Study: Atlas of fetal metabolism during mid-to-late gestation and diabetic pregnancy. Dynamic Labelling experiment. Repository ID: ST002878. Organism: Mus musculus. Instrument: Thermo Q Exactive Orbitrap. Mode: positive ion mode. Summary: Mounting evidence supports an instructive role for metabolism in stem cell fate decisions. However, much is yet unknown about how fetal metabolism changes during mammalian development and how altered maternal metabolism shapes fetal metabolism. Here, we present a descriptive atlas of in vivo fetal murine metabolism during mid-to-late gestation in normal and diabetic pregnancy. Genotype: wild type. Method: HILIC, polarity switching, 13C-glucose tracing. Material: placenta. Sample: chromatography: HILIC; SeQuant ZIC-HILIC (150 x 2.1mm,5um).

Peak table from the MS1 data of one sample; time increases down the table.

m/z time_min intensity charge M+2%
168.1016 24.34 2.4e3 - -
553.8116 24.34 2.1e3 - -
101.0712 24.40 2.3e3 - -
149.1323 24.40 2.1e3 - -
112.1082 24.46 3.2e4 - -
388.1952 24.46 2.0e3 - -
112.0990 24.51 4.9e3 - -
112.1234 24.51 4.4e3 - -
112.0509 24.51 2.3e3 - -
244.1901 24.51 2.3e3 - -
271.1164 24.51 2.2e3 - -
255.2311 24.51 2.1e3 - -
137.0246 24.57 2.3e3 - -
140.0697 24.57 2.2e3 - -
271.2258 24.57 1.9e3 - -
128.9481 24.63 1.6e4 - -
128.9371 24.63 2.8e3 - -
166.0860 24.63 1.8e3 - -
182.0843 24.68 3.7e3 - -
132.1016 24.68 3.7e3 - -
112.1249 24.74 4.7e3 - -
446.4246 24.74 3.9e3 - -
355.3671 24.74 3.6e3 - -
183.1376 24.74 3.1e3 - -
438.3775 24.74 2.7e3 - -
115.0503 24.74 2.6e3 - -
241.2156 24.74 2.0e3 - -
95.0858 24.80 7.2e4 - -
212.0840 24.80 7.2e3 - -
526.4297 24.80 3.0e3 - -
209.1533 24.80 2.7e3 - -
371.3144 24.80 2.4e3 - -
113.1113 24.80 2.3e3 - -
279.1004 24.80 2.1e3 - -
141.1383 24.91 3.3e3 - -
327.3360 24.91 3.1e3 - -
225.1843 24.91 2.4e3 - -
570.4555 24.91 2.0e3 - -
252.9966 24.97 2.4e3 - -
112.1082 25.03 3.2e4 - -
150.1121 25.03 3.3e3 - -
138.0910 25.03 2.6e3 - -
530.4064 25.09 4.5e3 - -
457.4154 25.09 3.2e3 - -
95.0858 25.14 7.1e4 - -
130.0318 25.14 3.7e3 - -
291.1695 25.14 3.0e3 - -
140.0701 25.14 2.8e3 - -
181.0968 25.14 2.8e3 - -
283.1021 25.14 2.5e3 - -
178.0351 25.14 2.2e3 - -
128.9483 25.20 2.1e4 - -
73.0653 25.20 2.8e3 - -
659.7756 25.20 2.3e3 - -
510.3977 25.26 3.0e3 - -
241.2156 25.26 2.9e3 - -
258.2420 25.26 2.8e3 - -
223.1687 25.26 2.5e3 - -
124.0967 25.26 2.4e3 - -
300.1433 25.26 2.1e3 - -
396.1675 25.26 1.8e3 - -
88.0397 25.31 3.4e3 - -
262.1428 25.31 2.3e3 - -
200.2005 25.31 2.2e3 - -
112.0953 25.37 3.3e3 - -
272.2576 25.37 3.2e3 - -
187.1074 25.37 2.9e3 - -
249.1843 25.37 2.4e3 - -
112.1289 25.37 2.0e3 - -
351.4513 25.43 2.3e3 - -
193.1430 25.43 2.0e3 - -
813.7714 25.49 2.5e3 - -
625.8010 25.55 4.4e3 - -
96.0808 25.55 3.6e3 - -
968.7726 25.55 2.9e3 - -
200.1834 25.55 2.7e3 - -
199.0960 25.55 2.4e3 - -
280.1616 25.55 2.3e3 - -
225.1228 25.60 2.1e3 - -
178.1335 25.66 6.1e3 - -
72.0449 25.66 2.8e3 - -
234.0701 25.66 2.3e3 - -
95.0834 25.66 2.2e3 - -
319.2831 25.66 2.2e3 - -
255.2309 25.72 2.9e3 - -
97.0400 25.72 2.0e3 - -
299.3048 25.77 3.0e3 - -
206.0665 25.77 2.9e3 - -
88.0219 25.77 2.8e3 - -
112.1082 25.83 3.4e4 - -
128.9478 25.83 3.0e4 - -
665.8176 25.83 3.7e3 - -
91.0950 25.83 2.9e3 - -
101.0712 25.83 2.3e3 - -
140.0699 25.89 2.5e3 - -
230.2472 25.94 2.0e4 1 -
112.1249 25.94 5.2e3 - -
393.8628 25.94 3.9e3 - -
127.0504 25.94 3.0e3 - -
253.1790 25.94 2.7e3 - -
